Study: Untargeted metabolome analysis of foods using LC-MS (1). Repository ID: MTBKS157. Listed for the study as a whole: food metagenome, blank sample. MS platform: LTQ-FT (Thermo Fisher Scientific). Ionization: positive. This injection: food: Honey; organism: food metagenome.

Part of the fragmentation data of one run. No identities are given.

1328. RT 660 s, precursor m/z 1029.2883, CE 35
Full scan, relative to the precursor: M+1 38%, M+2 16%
MZ	Abundance
687.454	8
688.198	7
706.305	9
850.351	31
851.351	12
867.321	29
868.295	79
869.303	50
940.296	17
941.356	15
969.346	5
970.379	100
971.356	60
1012.388	5

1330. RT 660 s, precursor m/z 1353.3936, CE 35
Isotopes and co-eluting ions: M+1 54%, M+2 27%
MZ	Abundance
1173.479	5
1191.415	100
1293.562	3

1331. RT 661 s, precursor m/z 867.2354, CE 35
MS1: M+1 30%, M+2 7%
MZ	Abundance
525.216	6
543.278	7
545.195	3
579.000	3
671.274	3
687.328	40
688.410	4
704.127	5
705.282	100
720.092	4
777.359	6
807.358	73
848.580	6
849.454	12

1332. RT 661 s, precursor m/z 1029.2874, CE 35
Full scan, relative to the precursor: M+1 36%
MZ	Abundance
687.293	8
705.321	8
849.319	20
850.353	16
867.358	100
868.433	45
909.459	4
910.419	5
939.351	21
940.410	6
969.318	69
970.421	29
1011.384	5

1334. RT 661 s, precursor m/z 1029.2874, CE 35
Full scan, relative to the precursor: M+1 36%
MZ	Abundance
687.257	8
706.365	9
850.147	20
851.363	18
867.407	26
868.351	71
869.417	100
911.535	9
940.306	16
941.414	16
970.268	66
971.395	82
1012.273	8
1013.333	8

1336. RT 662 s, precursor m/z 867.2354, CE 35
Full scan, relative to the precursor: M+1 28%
MZ	Abundance
363.309	4
524.231	2
525.310	8
527.163	6
543.230	20
661.252	4
687.302	19
705.370	100
747.282	5
777.283	4
807.350	80
808.348	4
812.526	3
849.215	6

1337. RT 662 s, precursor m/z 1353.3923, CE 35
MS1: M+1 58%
MZ	Abundance
1173.550	4
1191.380	100

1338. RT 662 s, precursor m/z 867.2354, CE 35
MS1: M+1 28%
MZ	Abundance
381.326	4
525.356	4
526.316	4
543.268	29
544.173	5
687.227	53
688.260	8
705.231	95
706.391	35
752.217	5
777.365	11
807.330	100
808.301	26
813.434	3

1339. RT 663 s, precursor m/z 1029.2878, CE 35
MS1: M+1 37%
MZ	Abundance
688.378	5
706.272	5
850.254	17
851.367	9
867.320	24
868.313	100
869.280	58
910.334	4
940.343	18
941.320	11
969.375	6
970.381	66
971.440	35
1012.435	6

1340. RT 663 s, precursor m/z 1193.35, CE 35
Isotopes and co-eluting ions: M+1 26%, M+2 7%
MZ	Abundance
1012.384	5
1013.378	3
1029.545	29
1030.395	100
1031.462	59
1102.393	5
1103.308	2
1131.815	3
1132.462	12
1133.440	6

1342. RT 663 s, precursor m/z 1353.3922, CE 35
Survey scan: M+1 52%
MZ	Abundance
1173.367	4
1191.355	100
1293.423	2

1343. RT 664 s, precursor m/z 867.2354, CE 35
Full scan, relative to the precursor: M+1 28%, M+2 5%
MZ	Abundance
525.284	6
543.169	27
544.128	7
545.421	4
585.604	6
687.267	57
688.385	13
705.339	100
706.297	28
721.238	6
777.499	12
807.251	91
808.359	20
849.572	7

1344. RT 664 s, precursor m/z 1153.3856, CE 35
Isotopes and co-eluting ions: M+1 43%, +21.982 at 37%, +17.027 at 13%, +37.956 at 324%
MZ	Abundance
1035.332	100

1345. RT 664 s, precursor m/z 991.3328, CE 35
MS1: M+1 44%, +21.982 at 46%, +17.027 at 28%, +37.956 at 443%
MZ	Abundance
433.438	87
486.033	25
487.021	100
626.998	46
649.898	57
765.678	17
829.427	35
853.657	28

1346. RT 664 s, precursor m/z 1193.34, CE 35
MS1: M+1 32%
MZ	Abundance
868.376	2
1012.339	6
1013.376	3
1029.638	36
1030.435	100
1031.429	65
1132.454	8
1133.413	5

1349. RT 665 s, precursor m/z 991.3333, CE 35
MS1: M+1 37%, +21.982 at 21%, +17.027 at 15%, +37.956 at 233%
MZ	Abundance
288.720	75
411.154	51
625.317	58
630.315	20
663.468	70
801.269	93
815.281	28
861.358	28
871.331	25
908.436	68
913.582	100
918.054	29
972.277	49
973.784	56

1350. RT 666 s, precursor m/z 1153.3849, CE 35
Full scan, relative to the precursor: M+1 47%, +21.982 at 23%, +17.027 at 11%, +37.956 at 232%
MZ	Abundance
669.930	100

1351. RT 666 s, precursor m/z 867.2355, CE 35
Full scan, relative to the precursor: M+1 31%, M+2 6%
MZ	Abundance
381.213	3
525.223	10
543.192	22
544.395	3
687.220	37
688.225	8
705.277	100
706.313	16
721.382	3
747.591	3
777.451	13
807.366	81
808.478	15
849.271	5

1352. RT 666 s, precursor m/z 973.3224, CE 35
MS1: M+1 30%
MZ	Abundance
523.436	100
756.409	56
810.857	68
938.264	95

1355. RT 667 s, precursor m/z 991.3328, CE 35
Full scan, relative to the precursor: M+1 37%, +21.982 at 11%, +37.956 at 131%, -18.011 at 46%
MZ	Abundance
485.859	20
612.367	46
615.335	8
648.884	16
719.408	30
829.504	52
932.369	77
954.294	100
972.860	34

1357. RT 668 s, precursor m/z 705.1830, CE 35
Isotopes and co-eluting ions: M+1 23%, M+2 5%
MZ	Abundance
381.230	4
525.332	6
543.205	100
645.427	3

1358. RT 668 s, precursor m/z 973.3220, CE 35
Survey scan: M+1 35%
MZ	Abundance
439.016	65
468.309	38
695.342	31
770.315	51
813.972	100
824.990	22
844.782	38
872.450	43
903.022	26
918.298	29
955.368	57

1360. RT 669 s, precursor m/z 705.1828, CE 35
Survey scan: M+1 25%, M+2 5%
MZ	Abundance
381.151	5
525.167	8
543.209	100
645.393	4
687.033	2

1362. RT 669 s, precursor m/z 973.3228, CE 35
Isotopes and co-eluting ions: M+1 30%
MZ	Abundance
354.335	9
405.001	10
405.683	15
431.770	27
648.891	12
832.312	70
853.225	73
895.946	100
913.745	13
919.706	12
936.500	43
955.026	25
955.855	45
965.145	58

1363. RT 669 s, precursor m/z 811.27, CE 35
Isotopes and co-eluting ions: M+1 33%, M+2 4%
MZ	Abundance
477.208	22
631.576	20
648.751	100
774.599	15
795.459	17

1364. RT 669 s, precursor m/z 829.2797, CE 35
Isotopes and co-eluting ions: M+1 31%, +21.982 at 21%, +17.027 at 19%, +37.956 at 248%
MZ	Abundance
325.019	79
468.219	42
488.443	53
504.501	53
643.443	100
739.441	63
811.355	71

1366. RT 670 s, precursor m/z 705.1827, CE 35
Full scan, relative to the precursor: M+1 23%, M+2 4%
MZ	Abundance
381.276	4
525.255	7
543.230	100
645.423	3

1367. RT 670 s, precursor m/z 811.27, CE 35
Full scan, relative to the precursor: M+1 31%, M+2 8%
MZ	Abundance
426.008	30
453.235	17
486.821	52
559.056	27
572.196	50
631.312	33
649.159	81
709.515	58
721.362	35
739.590	42
756.450	28
757.428	48
792.494	100
793.524	16

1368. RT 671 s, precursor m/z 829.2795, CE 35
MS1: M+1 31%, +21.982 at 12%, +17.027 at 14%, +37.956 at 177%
MZ	Abundance
268.201	15
468.367	21
469.222	19
486.853	51
547.442	18
576.818	29
649.075	65
667.227	23
756.379	23
757.288	18
775.449	56
792.390	32
810.357	100
811.037	16

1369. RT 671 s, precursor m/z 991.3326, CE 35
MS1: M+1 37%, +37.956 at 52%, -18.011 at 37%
MZ	Abundance
500.056	18
632.715	79
646.268	31
649.599	40
668.322	47
709.992	34
892.687	100
902.204	79
907.184	50
910.229	73
910.949	35

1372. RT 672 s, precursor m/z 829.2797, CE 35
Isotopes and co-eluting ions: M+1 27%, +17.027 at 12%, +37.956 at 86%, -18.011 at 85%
MZ	Abundance
325.041	33
336.988	8
495.325	19
505.392	19
613.943	23
648.221	41
649.459	13
665.483	8
666.273	20
738.590	15
740.420	8
744.475	8
793.324	32
810.274	100

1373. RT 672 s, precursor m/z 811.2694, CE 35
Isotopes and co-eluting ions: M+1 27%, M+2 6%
MZ	Abundance
325.089	100
443.273	44
469.365	23
486.575	35
503.388	78
631.289	9
649.435	59
720.354	62
746.754	96
757.336	26
764.742	41
793.096	75
794.410	52

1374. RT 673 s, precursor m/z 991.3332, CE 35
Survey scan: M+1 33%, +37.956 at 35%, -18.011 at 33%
MZ	Abundance
310.083	56
434.437	8
472.198	31
474.315	12
509.354	22
649.637	40
668.475	45
894.948	27
902.652	26
974.561	100

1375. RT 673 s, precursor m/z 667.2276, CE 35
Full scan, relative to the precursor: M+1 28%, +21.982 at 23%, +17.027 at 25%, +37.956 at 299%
MZ	Abundance
242.969	12
325.042	22
486.312	14
486.958	16
504.294	38
505.420	28
541.404	11
595.479	17
612.468	18
631.458	15
635.938	12
648.261	100
649.175	62
650.009	10

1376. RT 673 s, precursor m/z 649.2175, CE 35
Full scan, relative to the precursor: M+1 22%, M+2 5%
MZ	Abundance
270.991	6
289.071	9
324.882	100
420.307	9
451.207	14
486.585	73
487.292	10
575.427	3
586.319	3
613.540	13
622.715	8
630.289	12
631.284	49
638.158	11

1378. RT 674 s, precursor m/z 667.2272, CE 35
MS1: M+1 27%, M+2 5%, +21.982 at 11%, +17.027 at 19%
MZ	Abundance
451.115	20
469.077	15
486.907	58
529.526	57
547.263	31
577.706	43
584.979	32
604.889	28
608.479	15
611.863	10
625.127	100
630.209	36
631.397	37
649.489	60

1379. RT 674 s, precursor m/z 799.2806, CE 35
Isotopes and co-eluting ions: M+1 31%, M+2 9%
MZ	Abundance
271.061	8
288.784	13
324.975	100
342.864	3
485.370	2
486.736	71
504.617	6
619.261	2
637.058	14
648.509	4
649.130	9
667.003	4
745.016	4
780.996	7

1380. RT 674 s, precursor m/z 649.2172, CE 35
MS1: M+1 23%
MZ	Abundance
324.983	100
468.395	13
469.329	20
486.754	70
487.549	14
507.808	8
540.921	8
585.425	10
589.392	10
613.232	13
630.672	35
631.448	50
632.317	8
638.365	10

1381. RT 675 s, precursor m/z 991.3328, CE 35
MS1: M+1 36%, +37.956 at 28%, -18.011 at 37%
MZ	Abundance
324.574	100

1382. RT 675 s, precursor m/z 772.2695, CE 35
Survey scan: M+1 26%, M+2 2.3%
MZ	Abundance
289.027	4
323.182	5
324.355	5
325.033	100
341.000	9
342.834	4
484.965	10
486.266	33
486.932	73
504.927	13
610.058	8
648.845	26
666.877	11
754.275	5

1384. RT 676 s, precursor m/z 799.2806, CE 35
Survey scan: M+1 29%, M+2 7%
MZ	Abundance
271.016	9
288.795	9
324.921	100
342.839	6
474.752	3
486.118	13
486.803	61
504.312	3
505.028	8
636.572	5
637.194	9
648.773	10
666.921	5
781.237	7

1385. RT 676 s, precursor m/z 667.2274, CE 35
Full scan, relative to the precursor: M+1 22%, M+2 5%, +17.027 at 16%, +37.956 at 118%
MZ	Abundance
325.039	20
327.087	12
450.310	11
486.173	20
486.934	11
492.259	14
505.200	16
578.394	8
582.454	15
595.488	8
623.802	12
631.455	10
648.740	100
649.383	16

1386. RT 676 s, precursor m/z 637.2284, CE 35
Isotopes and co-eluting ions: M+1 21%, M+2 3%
MZ	Abundance
270.930	18
288.911	13
295.207	4
324.929	100
450.514	4
457.024	7
474.254	17
475.107	18
487.300	3
505.021	7
583.221	6
601.327	3
618.658	11
619.287	11

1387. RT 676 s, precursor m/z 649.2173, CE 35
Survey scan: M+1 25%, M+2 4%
MZ	Abundance
253.010	3
317.769	5
325.000	100
468.457	9
476.331	7
486.734	76
534.494	6
589.478	12
595.159	18
607.310	7
612.156	9
613.186	7
630.473	23
631.540	28

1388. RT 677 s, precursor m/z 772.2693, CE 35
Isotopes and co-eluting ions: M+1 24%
MZ	Abundance
270.874	11
288.780	9
324.397	19
325.027	100
341.050	7
342.769	12
450.913	6
485.265	5
486.128	17
486.800	97
504.796	27
610.087	9
648.841	31
666.694	16

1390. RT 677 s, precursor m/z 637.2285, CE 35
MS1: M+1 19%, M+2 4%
MZ	Abundance
288.882	16
295.297	5
306.841	5
324.866	100
342.864	11
441.842	2
456.556	9
457.235	10
468.696	2
474.696	5
486.870	32
490.499	7
600.488	2
619.095	12

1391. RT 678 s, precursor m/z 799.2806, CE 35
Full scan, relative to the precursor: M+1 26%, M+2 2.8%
MZ	Abundance
270.943	4
288.762	10
324.959	100
450.160	2
486.033	8
486.740	58
504.581	5
637.058	16
648.893	9
666.887	5
780.615	2
781.273	6

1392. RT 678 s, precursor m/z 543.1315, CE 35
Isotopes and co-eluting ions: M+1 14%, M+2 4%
MZ	Abundance
218.993	4
244.732	3
305.232	3
363.175	90
381.143	100
423.337	3
453.201	4
483.200	13
524.243	13
525.384	12

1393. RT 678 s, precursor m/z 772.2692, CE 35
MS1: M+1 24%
MZ	Abundance
270.847	12
288.952	9
325.081	100
341.018	4
342.948	5
484.793	6
486.188	26
486.898	71
504.783	18
610.141	5
648.819	19
666.519	7
667.123	5
754.605	5

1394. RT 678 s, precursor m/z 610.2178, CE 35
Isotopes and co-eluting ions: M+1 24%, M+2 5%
MZ	Abundance
270.941	7
289.067	7
304.922	2
324.988	100
340.956	8
342.285	2
343.049	3
448.140	4
468.966	2
485.133	2
486.206	4
486.885	20
591.720	2
592.511	3

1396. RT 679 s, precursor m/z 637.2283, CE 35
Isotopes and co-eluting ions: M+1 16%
MZ	Abundance
270.796	7
288.987	6
295.009	7
325.001	100
342.890	7
450.983	2
457.206	19
474.842	17
486.251	12
486.955	20
504.839	11
601.229	6
619.130	17

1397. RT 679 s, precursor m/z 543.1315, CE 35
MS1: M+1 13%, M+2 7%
MZ	Abundance
219.019	3
345.346	2
347.282	7
363.189	76
378.128	2
381.188	100
423.217	16
447.172	3
453.378	17
483.270	21
524.392	8
525.338	6
526.468	4

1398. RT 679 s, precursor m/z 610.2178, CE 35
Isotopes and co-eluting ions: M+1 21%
MZ	Abundance
271.096	6
288.939	14
325.107	100
341.064	5
448.088	5
486.100	6
486.710	33
504.733	3
591.873	2
592.475	3

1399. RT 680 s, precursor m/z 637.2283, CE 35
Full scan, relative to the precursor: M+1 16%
MZ	Abundance
253.038	3
270.958	13
288.687	16
324.908	100
326.069	21
342.666	3
343.722	3
451.989	4
457.961	6
476.090	13
486.689	40
487.765	8
505.880	3
620.252	24

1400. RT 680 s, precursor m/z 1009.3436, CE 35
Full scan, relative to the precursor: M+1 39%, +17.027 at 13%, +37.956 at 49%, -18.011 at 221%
MZ	Abundance
325.958	55
683.206	49
816.644	24
848.531	100

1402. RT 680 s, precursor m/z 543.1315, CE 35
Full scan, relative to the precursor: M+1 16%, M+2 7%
MZ	Abundance
271.200	2
321.306	2
335.143	4
344.416	4
363.052	70
381.110	100
382.305	2
401.872	6
453.330	8
477.288	2
483.231	28
506.282	2
524.368	12
525.373	10

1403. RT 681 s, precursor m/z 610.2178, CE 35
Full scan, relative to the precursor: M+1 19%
MZ	Abundance
226.856	5
279.348	4
286.140	5
323.076	11
325.187	100
343.000	6
430.235	48
448.303	29
451.122	13
486.892	40
489.279	8
564.485	8
579.347	5
592.244	28

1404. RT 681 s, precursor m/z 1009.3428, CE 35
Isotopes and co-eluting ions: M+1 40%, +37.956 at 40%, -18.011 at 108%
MZ	Abundance
695.048	19
847.450	98
991.481	100

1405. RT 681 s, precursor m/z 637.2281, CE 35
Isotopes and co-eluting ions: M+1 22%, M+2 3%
MZ	Abundance
271.066	4
288.993	6
324.253	8
324.900	100
325.728	4
342.294	6
343.085	9
457.864	5
485.902	3
486.745	28
487.897	10
619.314	4
620.140	8
628.725	5

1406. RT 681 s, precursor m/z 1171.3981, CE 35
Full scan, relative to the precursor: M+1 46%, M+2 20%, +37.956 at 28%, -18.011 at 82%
MZ	Abundance
451.213	49
509.735	100
671.594	65
